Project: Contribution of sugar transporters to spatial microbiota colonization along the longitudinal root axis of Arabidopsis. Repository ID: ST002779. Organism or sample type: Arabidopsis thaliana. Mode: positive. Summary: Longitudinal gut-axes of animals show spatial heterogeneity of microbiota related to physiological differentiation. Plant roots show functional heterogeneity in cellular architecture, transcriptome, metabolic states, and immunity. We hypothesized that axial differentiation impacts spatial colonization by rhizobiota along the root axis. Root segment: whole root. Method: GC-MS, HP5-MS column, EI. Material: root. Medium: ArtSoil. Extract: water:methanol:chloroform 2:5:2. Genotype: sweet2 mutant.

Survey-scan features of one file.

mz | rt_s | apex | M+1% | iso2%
342.1 | 691 | 2.4e4 | 34 | 16
221.1 | 698 | 1.9e4 | 21 | 14
217.1 | 701 | 2.8e4 | 19 | 11
383.2 | 707 | 2.3e4 | 27 | 12
363.1 | 707 | 2.1e4 | 21 | 6
148.1 | 708 | 2.6e5 | 15 | 1
174.1 | 708 | 1.2e5 | 13 | 5
133.1 | 708 | 2.0e4 | - | -
159.1 | 716 | 1.8e4 | 14 | 7
156.1 | 722 | 6.3e4 | - | -
157.1 | 722 | 2.3e4 | - | -
73.1 | 722 | 7.9e4 | 10 | -
342.1 | 723 | 9.8e4 | 31 | 16
239.0 | 723 | 7.1e4 | 21 | 10
246.1 | 731 | 4.4e5 | 22 | 9
73.1 | 731 | 1.2e5 | 11 | -
128.1 | 731 | 8.4e4 | - | -
156.1 | 731 | 6.5e4 | 19 | 16
230.1 | 731 | 4.7e4 | 22 | 13
84.1 | 731 | 2.5e4 | 14 | 10
129.0 | 731 | 2.0e4 | - | -
218.1 | 731 | 2.0e4 | - | -
100.0 | 731 | 1.7e4 | - | -
348.2 | 731 | 3.5e4 | 32 | 16
355.1 | 750 | 1.9e4 | - | -
73.1 | 760 | 8.2e4 | - | -
116.1 | 760 | 5.5e4 | - | -
231.1 | 760 | 5.4e4 | 23 | 12
132.0 | 760 | 3.2e4 | - | -
141.1 | 760 | 3.0e4 | - | -
188.1 | 760 | 2.7e4 | - | -
117.1 | 760 | 1.7e4 | - | -
217.1 | 769 | 2.2e4 | 22 | 12
103.0 | 769 | 2.0e4 | 11 | -
173.1 | 772 | 3.6e4 | 17 | 8
156.1 | 772 | 2.2e4 | - | -
155.1 | 772 | 2.1e4 | - | -
268.1 | 774 | 2.4e4 | 23 | 10
277.2 | 775 | 4.0e4 | 26 | 8
292.2 | 775 | 2.0e4 | 22 | 7
97.1 | 778 | 2.4e4 | 14 | 21
100.1 | 781 | 8.2e4 | 9 | -
113.1 | 781 | 2.3e4 | - | -
114.1 | 781 | 1.9e4 | - | -
204.1 | 782 | 1.0e5 | 20 | 10
217.1 | 782 | 9.6e4 | 22 | 10
73.1 | 782 | 8.9e4 | 10 | -
191.1 | 782 | 2.0e4 | 18 | 10
129.0 | 782 | 1.7e4 | - | -
333.2 | 782 | 2.5e4 | 33 | 17
117.0 | 795 | 3.3e4 | 12 | 10
203.1 | 795 | 2.4e4 | - | -
133.0 | 795 | 2.2e4 | - | -
217.1 | 796 | 2.4e5 | 27 | 11
73.1 | 796 | 1.6e5 | 9 | -
205.1 | 796 | 1.2e5 | 21 | 12
319.2 | 796 | 1.1e5 | 31 | 15
103.1 | 796 | 8.9e4 | 11 | 6
307.2 | 796 | 7.2e4 | 31 | 15
129.1 | 796 | 5.6e4 | 16 | -
189.1 | 796 | 4.9e4 | 23 | -
204.1 | 796 | 4.5e4 | - | -
191.1 | 796 | 2.3e4 | 17 | 9
277.1 | 796 | 2.1e4 | 32 | 19
243.1 | 796 | 1.9e4 | 25 | 19
332.2 | 796 | 1.8e4 | 35 | 18
117.1 | 806 | 2.5e4 | 15 | 10
217.1 | 811 | 4.6e4 | - | -
333.1 | 811 | 2.7e4 | 37 | 21
292.1 | 811 | 2.5e4 | 31 | 18
205.1 | 811 | 4.0e4 | 21 | 22
103.0 | 811 | 2.0e4 | 13 | -
357.1 | 812 | 4.0e4 | 30 | 17
299.1 | 812 | 4.7e4 | 23 | -
156.1 | 814 | 5.6e5 | 15 | 5
155.1 | 814 | 2.5e5 | - | -
75.0 | 814 | 8.1e4 | 9 | -
131.0 | 814 | 4.6e4 | - | -
128.1 | 814 | 4.4e4 | - | -
229.1 | 814 | 3.1e4 | - | -
145.1 | 814 | 2.7e4 | - | -
126.0 | 814 | 2.5e4 | - | -
100.0 | 814 | 2.2e4 | - | -
139.0 | 814 | 2.2e4 | - | -
114.1 | 814 | 2.1e4 | - | -
204.1 | 814 | 2.0e4 | - | -
230.1 | 814 | 1.9e4 | - | -
73.1 | 814 | 2.6e5 | 12 | -
245.1 | 814 | 1.8e5 | 22 | 9
203.1 | 814 | 7.2e4 | - | -
347.2 | 814 | 4.7e4 | 31 | 15
149.0 | 814 | 2.5e4 | 17 | 8
133.0 | 814 | 2.5e4 | - | -
227.1 | 814 | 2.4e4 | - | -
301.1 | 814 | 2.0e4 | 34 | 20
129.0 | 814 | 1.9e4 | - | -
273.1 | 814 | 1.6e4 | 27 | 13
257.1 | 814 | 1.7e4 | - | -
218.1 | 814 | 7.6e4 | - | -
232.1 | 814 | 3.3e4 | - | -
219.1 | 814 | 3.1e4 | 21 | -
217.1 | 815 | 2.8e5 | - | -
450.2 | 815 | 2.6e4 | 39 | 20
191.1 | 815 | 1.7e4 | 20 | 14
305.1 | 815 | 1.7e4 | 30 | 23
292.1 | 817 | 1.7e4 | 31 | 16
295.1 | 821 | 3.5e4 | 23 | 11
292.1 | 825 | 1.8e4 | 30 | 16
334.2 | 831 | 2.5e4 | 32 | 15
204.1 | 832 | 3.1e4 | 21 | 9
204.1 | 838 | 4.1e4 | 25 | 11
191.1 | 838 | 2.0e4 | 21 | -
273.1 | 841 | 3.0e5 | 23 | 10
73.1 | 841 | 1.5e5 | 9 | -
211.0 | 841 | 4.0e4 | 16 | 17
149.0 | 841 | 3.1e4 | 13 | 8
183.0 | 841 | 2.4e4 | 21 | 30
133.0 | 841 | 2.0e4 | - | -
221.1 | 841 | 1.7e4 | 24 | 18
129.0 | 841 | 1.7e4 | - | -
347.1 | 841 | 7.5e4 | 29 | 18
375.1 | 841 | 6.9e4 | 32 | 18
363.1 | 841 | 6.8e4 | 32 | 15
465.2 | 841 | 3.2e4 | 42 | 23
257.0 | 841 | 2.5e4 | 24 | 25
305.1 | 841 | 2.5e4 | 28 | 20
258.2 | 845 | 2.1e4 | 22 | 6
117.0 | 845 | 1.8e4 | - | -
285.2 | 845 | 1.8e4 | 27 | 9
73.1 | 857 | 1.4e5 | 10 | -
173.0 | 857 | 8.2e4 | 16 | 7
157.0 | 857 | 6.2e4 | 14 | 7
316.1 | 857 | 5.2e4 | 27 | 11
290.1 | 857 | 3.8e4 | 29 | 13
129.0 | 857 | 2.3e4 | - | -
133.0 | 857 | 2.1e4 | - | -
245.1 | 861 | 6.6e4 | 24 | 11
173.1 | 871 | 2.1e4 | - | -
103.1 | 872 | 2.6e5 | 10 | 5
73.1 | 872 | 2.4e5 | 9 | -
133.0 | 872 | 4.3e4 | 16 | 8
189.1 | 872 | 3.8e4 | - | -
117.0 | 872 | 2.6e4 | 13 | 13
204.1 | 872 | 2.1e4 | - | -
129.0 | 872 | 1.9e4 | - | -
172.1 | 872 | 1.9e4 | - | -
217.1 | 872 | 3.7e5 | 20 | 9
307.1 | 872 | 2.8e5 | 30 | 15
277.1 | 872 | 5.4e4 | 29 | 16
205.1 | 872 | 3.9e4 | 21 | -
364.2 | 872 | 3.7e4 | 30 | 16
191.1 | 872 | 2.4e4 | 19 | 13
275.1 | 875 | 2.6e4 | - | -
292.1 | 875 | 2.0e4 | 29 | 16
247.1 | 875 | 1.8e4 | 24 | 13
305.1 | 875 | 1.8e4 | 34 | -
205.1 | 875 | 4.7e4 | 24 | -
219.1 | 875 | 2.7e4 | - | -
261.1 | 876 | 3.4e4 | - | -
188.1 | 876 | 8.4e4 | - | -
243.1 | 876 | 5.5e4 | 29 | -
100.0 | 876 | 4.7e4 | - | -
201.1 | 876 | 3.8e4 | - | -
171.1 | 876 | 2.4e4 | - | -
146.1 | 876 | 2.4e4 | - | -
131.0 | 876 | 2.0e4 | - | -
204.1 | 876 | 1.9e4 | - | -
245.1 | 876 | 1.9e4 | - | -
330.1 | 876 | 1.8e4 | - | -
73.1 | 876 | 2.9e5 | 10 | -
331.1 | 876 | 2.4e5 | 31 | 18
431.2 | 876 | 7.3e4 | 37 | 24
446.2 | 876 | 6.6e4 | 38 | 21
187.1 | 876 | 6.4e4 | - | -
189.1 | 876 | 6.2e4 | - | -
316.1 | 876 | 2.8e4 | - | -
133.0 | 876 | 2.7e4 | - | -
173.1 | 876 | 2.5e4 | - | -
357.1 | 876 | 2.2e4 | - | -
190.1 | 876 | 1.7e4 | - | -
356.2 | 876 | 1.7e4 | - | -
262.1 | 877 | 2.1e4 | - | -
117.0 | 877 | 2.1e4 | - | -
217.1 | 877 | 2.9e5 | 21 | -
307.1 | 877 | 2.2e5 | 29 | 14
103.1 | 877 | 1.8e5 | 10 | 6
277.1 | 877 | 4.2e4 | 29 | 15
191.1 | 877 | 2.0e4 | - | -
364.2 | 877 | 2.9e4 | 34 | -
518.3 | 879 | 2.2e4 | 52 | 26
319.1 | 879 | 2.0e4 | 28 | 16
191.1 | 881 | 4.2e4 | 19 | 11
204.1 | 881 | 9.8e4 | - | -
295.1 | 882 | 1.7e4 | 29 | 13
73.1 | 885 | 1.9e6 | 9 | 8
191.1 | 885 | 1.7e5 | 18 | 10
177.1 | 885 | 5.1e4 | 19 | 10
101.0 | 885 | 4.5e4 | - | -
276.1 | 885 | 3.1e4 | - | -
142.1 | 885 | 2.8e4 | - | -
128.1 | 885 | 2.3e4 | - | -
344.2 | 885 | 2.3e4 | - | -
235.1 | 885 | 1.8e4 | - | -
270.1 | 885 | 1.8e4 | - | -
319.2 | 885 | 4.7e6 | 33 | 16
205.1 | 885 | 3.2e6 | 20 | 10
147.1 | 885 | 1.8e6 | 16 | 10
160.1 | 885 | 1.7e6 | 17 | 5
217.1 | 885 | 1.3e6 | 22 | 10
103.1 | 885 | 5.1e5 | 10 | 18
157.1 | 885 | 4.7e5 | 19 | 10
229.1 | 885 | 4.3e5 | - | -
129.0 | 885 | 4.0e5 | - | -
117.0 | 885 | 3.5e5 | 10 | 8
189.1 | 885 | 3.1e5 | - | -
204.1 | 885 | 3.0e5 | - | -
133.0 | 885 | 2.9e5 | 14 | 8
291.1 | 885 | 1.9e5 | 30 | 18
307.2 | 885 | 1.9e5 | 28 | 13
231.1 | 885 | 1.8e5 | - | -
277.1 | 885 | 1.6e5 | - | -
364.2 | 885 | 1.6e5 | - | -
305.1 | 885 | 1.5e5 | - | -
230.1 | 885 | 1.2e5 | - | -
274.1 | 885 | 1.2e5 | - | -
262.1 | 885 | 1.2e5 | 23 | 10
89.0 | 885 | 1.1e5 | 10 | 6
233.1 | 885 | 9.9e4 | - | -
216.1 | 885 | 9.7e4 | - | -
131.0 | 885 | 9.6e4 | - | -
130.1 | 885 | 8.7e4 | - | -
190.1 | 885 | 8.1e4 | - | -
163.1 | 885 | 7.6e4 | 16 | 9
221.1 | 885 | 7.6e4 | 23 | 15
365.2 | 885 | 7.5e4 | - | -
201.1 | 885 | 7.2e4 | - | -
234.1 | 885 | 6.3e4 | - | -
306.1 | 885 | 6.1e4 | - | -
143.0 | 885 | 5.8e4 | 20 | -
232.1 | 885 | 5.6e4 | - | -
300.1 | 885 | 5.5e4 | 29 | -
278.1 | 885 | 5.2e4 | - | -
244.1 | 885 | 5.1e4 | - | -
100.0 | 885 | 5.0e4 | - | -
246.1 | 885 | 4.7e4 | - | -
269.1 | 885 | 4.6e4 | - | -
376.2 | 885 | 4.4e4 | 34 | 15
203.1 | 885 | 4.1e4 | - | -
275.1 | 885 | 3.9e4 | - | -
173.1 | 885 | 3.8e4 | - | -
210.1 | 885 | 3.6e4 | 18 | 11
175.0 | 885 | 3.6e4 | 22 | -
114.0 | 885 | 3.6e4 | - | -
343.2 | 885 | 3.5e4 | - | -
186.1 | 885 | 3.5e4 | - | -
366.2 | 885 | 3.2e4 | 30 | 7
466.3 | 885 | 3.1e4 | 37 | 20
145.1 | 885 | 3.1e4 | - | -
102.1 | 885 | 3.1e4 | - | -
215.1 | 885 | 2.9e4 | - | -
172.1 | 885 | 2.8e4 | - | -
279.1 | 885 | 2.7e4 | 24 | 8
243.1 | 885 | 2.7e4 | - | -
464.2 | 885 | 2.7e4 | 42 | -
247.1 | 885 | 2.4e4 | - | -
83.1 | 885 | 2.3e4 | - | -
202.1 | 885 | 2.3e4 | - | -
116.1 | 885 | 2.3e4 | - | -
115.0 | 885 | 2.3e4 | - | -
256.1 | 885 | 2.2e4 | - | -
332.1 | 885 | 2.2e4 | - | -
245.1 | 885 | 2.1e4 | - | -
302.1 | 885 | 2.0e4 | - | -
265.1 | 885 | 2.0e4 | 25 | 16
132.1 | 885 | 1.9e4 | - | -
127.0 | 885 | 1.8e4 | - | -
333.1 | 885 | 1.7e4 | - | -
390.2 | 885 | 1.7e4 | 38 | 24
374.2 | 885 | 5.1e4 | 32 | -
73.1 | 894 | 6.1e5 | 9 | -
147.1 | 894 | 5.1e5 | 16 | 10
160.1 | 894 | 3.3e5 | 19 | 6
103.1 | 894 | 2.2e5 | 10 | 8
157.1 | 894 | 1.2e5 | 16 | 12
129.0 | 894 | 1.1e5 | 18 | 27
133.0 | 894 | 1.0e5 | 14 | 8
117.0 | 894 | 8.7e4 | 12 | 12
89.0 | 894 | 4.0e4 | 11 | 8
191.1 | 894 | 3.6e4 | 19 | 11
230.1 | 894 | 2.9e4 | - | -
190.1 | 894 | 2.1e4 | - | -
231.1 | 894 | 1.9e4 | - | -
100.0 | 894 | 1.8e4 | - | -
319.2 | 895 | 1.1e6 | 30 | 15
205.1 | 895 | 7.5e5 | 20 | 10
217.1 | 895 | 2.9e5 | 21 | 11
229.1 | 895 | 9.7e4 | - | -
189.1 | 895 | 7.6e4 | - | -
204.1 | 895 | 7.5e4 | - | -
233.1 | 895 | 5.2e4 | - | -
307.2 | 895 | 4.6e4 | 29 | 18
277.1 | 895 | 4.2e4 | - | -
291.1 | 895 | 3.9e4 | 32 | 23
305.1 | 895 | 3.0e4 | - | -
235.1 | 895 | 2.8e4 | 22 | 11
201.1 | 895 | 2.5e4 | - | -
221.1 | 895 | 2.0e4 | 23 | 15
163.0 | 895 | 1.9e4 | 15 | 11
177.1 | 895 | 1.7e4 | - | -
374.1 | 904 | 2.3e4 | 37 | 15
156.1 | 908 | 1.9e4 | 17 | 6
217.1 | 910 | 3.5e4 | 23 | 16
204.1 | 920 | 1.6e5 | 22 | 9
73.1 | 920 | 8.2e4 | 10 | -
191.1 | 920 | 8.0e4 | 17 | 9
217.1 | 920 | 7.9e4 | 26 | 14
293.2 | 926 | 4.3e4 | 27 | 7
73.1 | 933 | 7.5e4 | - | -
103.1 | 933 | 1.7e4 | 12 | -
292.1 | 933 | 6.3e4 | 31 | 15
217.1 | 933 | 4.4e4 | 23 | 14
319.2 | 933 | 4.2e4 | 31 | 18
205.1 | 933 | 3.8e4 | 20 | -
333.1 | 933 | 2.3e4 | - | -
305.1 | 933 | 2.8e4 | - | -
117.0 | 938 | 4.9e5 | 10 | 4
73.1 | 938 | 2.7e5 | 11 | -
75.0 | 938 | 2.1e5 | 8 | 7
131.0 | 938 | 7.9e4 | - | -
69.1 | 938 | 3.6e4 | - | -
83.1 | 938 | 2.5e4 | - | -
81.1 | 938 | 1.9e4 | - | -
98.1 | 938 | 1.8e4 | - | -
313.3 | 938 | 6.4e5 | 25 | 7
132.0 | 938 | 2.7e5 | - | -
129.0 | 938 | 2.0e5 | 13 | -
145.1 | 938 | 1.7e5 | 15 | -
201.1 | 938 | 6.2e4 | 17 | 6
328.3 | 938 | 5.9e4 | 29 | 8
133.1 | 938 | 5.3e4 | - | -
285.2 | 938 | 3.6e4 | 26 | 8
269.2 | 938 | 3.4e4 | 26 | 24
116.0 | 938 | 2.6e4 | - | -
187.1 | 938 | 2.3e4 | - | -
97.1 | 938 | 2.2e4 | - | -
95.1 | 938 | 2.2e4 | - | -
185.1 | 938 | 2.1e4 | 14 | -
243.1 | 938 | 1.9e4 | 22 | 8
159.1 | 938 | 1.8e4 | 21 | 7
143.0 | 938 | 1.7e4 | - | -
259.1 | 957 | 3.4e4 | 22 | 9
189.1 | 957 | 1.8e4 | 23 | 17
258.1 | 960 | 1.8e4 | - | -
218.1 | 963 | 1.9e4 | 23 | 13
305.1 | 975 | 8.6e4 | 29 | 16
217.1 | 975 | 8.4e4 | 21 | 9
73.1 | 975 | 6.0e4 | 11 | -
318.1 | 975 | 4.6e4 | - | -
191.1 | 975 | 4.2e4 | 20 | 10
319.1 | 975 | 2.1e4 | - | -
265.1 | 975 | 2.1e4 | 26 | 18
204.1 | 975 | 1.8e4 | - | -
355.1 | 976 | 2.4e4 | 37 | 25
319.1 | 986 | 2.2e4 | 30 | 17
337.2 | 1012 | 1.8e4 | 32 | -
79.1 | 1015 | 2.4e4 | - | -
333.1 | 1018 | 3.0e4 | 34 | 19
357.2 | 1020 | 3.0e4 | 34 | 12
117.0 | 1023 | 5.3e5 | 10 | 4
132.0 | 1023 | 3.2e5 | - | -
73.1 | 1023 | 3.0e5 | 10 | -
129.0 | 1023 | 2.2e5 | 13 | -
145.1 | 1023 | 2.2e5 | 14 | -
75.0 | 1023 | 2.1e5 | 8 | 7
131.0 | 1023 | 7.9e4 | - | -
133.0 | 1023 | 7.2e4 | - | -
69.1 | 1023 | 4.3e4 | - | -
116.0 | 1023 | 2.9e4 | - | -
257.2 | 1023 | 2.8e4 | 28 | 9
187.1 | 1023 | 2.6e4 | - | -
95.1 | 1023 | 2.4e4 | - | -
98.1 | 1023 | 2.3e4 | - | -
159.1 | 1023 | 2.3e4 | 19 | 7
81.1 | 1023 | 2.2e4 | - | -
134.0 | 1023 | 1.9e4 | - | -
71.1 | 1023 | 1.7e4 | - | -
111.1 | 1023 | 1.7e4 | - | -
341.3 | 1023 | 7.2e5 | 28 | 8
356.3 | 1023 | 9.9e4 | 31 | 9
201.1 | 1023 | 7.9e4 | 20 | 7
313.2 | 1023 | 4.7e4 | 27 | -
297.3 | 1023 | 4.0e4 | 28 | -
83.1 | 1023 | 2.9e4 | - | -
97.1 | 1023 | 2.9e4 | - | -
185.1 | 1023 | 2.7e4 | 17 | -
143.1 | 1023 | 2.0e4 | - | -
315.1 | 1026 | 3.2e4 | 30 | 26
243.1 | 1026 | 2.5e4 | 26 | 14
191.1 | 1026 | 1.7e4 | 21 | 21
299.1 | 1026 | 5.2e4 | 26 | 15
